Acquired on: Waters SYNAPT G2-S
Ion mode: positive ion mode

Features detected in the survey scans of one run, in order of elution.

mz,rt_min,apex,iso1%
209.139,12.64,2.7e2,-
140.083,12.64,2.6e2,-
160.087,12.64,2.5e2,-
308.207,12.64,2.4e2,-
192.174,12.64,2.2e2,-
454.831,12.64,2.0e2,-
208.144,12.64,2.0e2,-
123.092,12.72,1.5e3,-
339.157,12.72,9.0e2,-
258.140,12.72,4.4e2,-
355.132,12.72,4.4e2,-
353.209,12.72,2.9e2,-
177.138,12.72,2.6e2,-
165.139,12.78,3.6e2,-
141.102,12.78,3.2e2,-
118.066,12.78,2.8e2,-
114.092,12.78,2.7e2,-
130.159,12.78,2.4e2,-
301.162,12.86,7.6e2,-
167.079,12.86,3.8e2,-
175.123,12.86,2.2e2,-
360.361,12.86,2.1e2,-
230.248,12.91,1.2e3,-
138.103,12.91,1.1e3,-
111.092,12.91,9.6e2,-
164.144,12.91,4.3e2,-
153.103,12.91,4.0e2,-
190.134,12.91,3.6e2,-
217.143,12.91,2.7e2,-
444.243,12.91,2.6e2,-
369.296,12.91,2.5e2,-
156.083,12.91,2.0e2,-
137.108,12.97,9.8e2,-
356.192,12.97,3.6e2,-
151.087,12.97,3.4e2,-
182.129,12.97,2.7e2,-
158.097,13.05,1.0e3,-
354.284,13.05,8.3e2,-
154.098,13.05,4.7e2,-
303.104,13.05,3.8e2,-
250.178,13.05,3.5e2,-
280.096,13.05,2.8e2,-
259.094,13.05,2.5e2,-
286.310,13.05,2.3e2,-
335.125,13.11,1.1e3,-
301.140,13.11,8.8e2,-
107.967,13.11,7.3e2,-
297.239,13.11,6.9e2,-
441.299,13.11,6.8e2,-
385.290,13.11,6.0e2,-
190.097,13.11,5.7e2,-
414.269,13.11,5.6e2,-
107.061,13.11,5.6e2,-
164.119,13.11,5.3e2,-
457.267,13.11,4.8e2,-
239.089,13.11,4.7e2,-
761.565,13.11,4.5e2,-
245.136,13.11,4.0e2,-
215.090,13.11,4.0e2,-
325.271,13.11,3.6e2,-
305.157,13.11,3.4e2,-
352.103,13.11,3.3e2,-
120.081,13.11,3.2e2,-
167.093,13.11,3.2e2,-
283.224,13.11,3.1e2,-
293.174,13.11,2.9e2,-
465.172,13.11,2.4e2,-
761.584,13.11,2.2e2,-
166.086,13.18,9.6e2,-
656.791,13.18,8.7e2,-
243.941,13.18,8.6e2,-
271.189,13.18,7.3e2,-
384.843,13.18,7.1e2,-
234.894,13.18,6.9e2,-
218.920,13.18,5.9e2,-
292.072,13.18,5.6e2,-
255.120,13.18,4.9e2,-
395.239,13.18,3.9e2,-
400.219,13.18,3.5e2,-
329.230,13.18,3.0e2,-
264.845,13.18,2.8e2,-
368.871,13.24,1.4e3,-
216.923,13.24,1.4e3,-
436.859,13.24,1.2e3,-
420.883,13.24,1.2e3,-
274.873,13.24,1.1e3,-
259.915,13.24,1.1e3,-
290.074,13.24,9.7e2,-
260.898,13.24,9.7e2,-
326.887,13.24,9.5e2,-
248.870,13.24,9.3e2,-
166.098,13.24,9.0e2,-
624.844,13.24,7.3e2,-
124.923,13.24,7.0e2,-
395.889,13.24,6.1e2,-
112.896,13.24,6.0e2,-
831.683,13.24,5.5e2,-
588.805,13.24,5.5e2,-
178.122,13.24,4.8e2,-
249.047,13.24,4.5e2,-
448.886,13.24,4.1e2,-
181.109,13.24,3.3e2,-
208.133,13.24,3.1e2,-
114.893,13.24,3.1e2,-
311.928,13.24,2.9e2,-
771.609,13.24,2.7e2,-
189.114,13.32,1.2e3,-
133.064,13.38,1.3e3,-
132.956,13.44,1.5e3,-
109.970,13.44,1.4e3,-
134.954,13.44,1.1e3,-
121.958,13.44,1.0e3,-
149.954,13.44,9.9e2,-
105.963,13.44,9.9e2,-
151.950,13.44,5.5e2,-
241.883,13.44,4.5e2,-
156.890,13.52,9.7e2,-
127.979,13.52,4.0e2,-
111.969,13.58,9.1e2,-
201.956,13.58,5.6e2,-
138.960,13.58,5.3e2,-
102.013,13.58,4.8e2,-
109.959,13.58,4.8e2,-
115.979,13.58,4.5e2,-
112.980,13.58,3.8e2,-
244.917,13.58,3.7e2,-
307.861,13.65,1.0e3,-
230.890,13.65,9.4e2,-
279.864,13.65,8.8e2,-
160.964,13.65,5.3e2,-
100.933,13.65,3.9e2,-
188.938,13.65,3.7e2,-
106.994,13.65,2.9e2,-
260.889,13.65,1.6e2,-
247.892,13.71,8.6e2,-
275.888,13.71,7.3e2,-
258.887,13.71,5.6e2,-
192.921,13.71,4.0e2,-
183.959,13.71,3.4e2,-
155.961,13.71,2.9e2,-
186.956,13.71,2.9e2,-
246.862,13.71,2.8e2,-
118.066,13.71,2.8e2,-
155.955,13.71,2.7e2,-
196.913,13.79,9.5e2,-
124.956,13.79,9.3e2,-
101.940,13.79,8.6e2,-
135.992,13.79,6.9e2,-
219.897,13.79,5.1e2,-
172.862,13.79,4.6e2,-
392.812,13.79,4.2e2,-
114.962,13.79,3.9e2,-
150.915,13.79,3.8e2,-
177.902,13.79,3.6e2,-
213.888,13.79,3.2e2,-
157.897,13.79,2.4e2,-
217.108,13.79,2.3e2,-
131.951,13.85,1.4e3,-
262.857,13.85,1.3e3,-
201.887,13.85,1.1e3,-
193.917,13.85,7.8e2,-
145.930,13.85,7.5e2,-
303.882,13.85,7.1e2,-
197.909,13.85,5.6e2,-
411.757,13.85,5.1e2,-
149.907,13.85,4.9e2,-
218.867,13.85,4.5e2,-
210.940,13.85,3.5e2,-
142.930,13.85,3.4e2,-
234.941,13.85,2.7e2,-
185.893,13.85,2.6e2,-
166.961,13.85,2.4e2,-
207.113,13.85,2.1e2,-
192.949,13.90,1.2e3,-
276.884,13.90,1.0e3,-
234.862,13.90,5.7e2,-
131.964,13.90,4.9e2,-
222.959,13.90,4.7e2,-
325.871,13.90,2.5e2,-
113.952,13.90,1.8e2,-
322.889,13.98,6.0e2,-
114.957,13.98,2.7e2,-
124.968,13.98,2.5e2,-
128.972,13.98,1.8e2,-
294.895,13.98,1.6e2,-
284.904,13.98,1.6e2,-
219.934,14.04,2.3e2,-
216.931,14.04,1.7e2,-
269.909,14.11,6.7e2,-
133.912,14.11,3.5e2,-
396.791,14.11,2.7e2,-
267.872,14.11,2.4e2,-
339.831,14.11,2.2e2,-
231.885,14.11,1.8e2,-
170.981,14.11,1.8e2,-
329.846,14.11,1.7e2,-
122.969,14.11,1.4e2,-
357.842,14.17,5.2e2,-
227.884,14.17,4.1e2,-
270.914,14.17,2.6e2,-
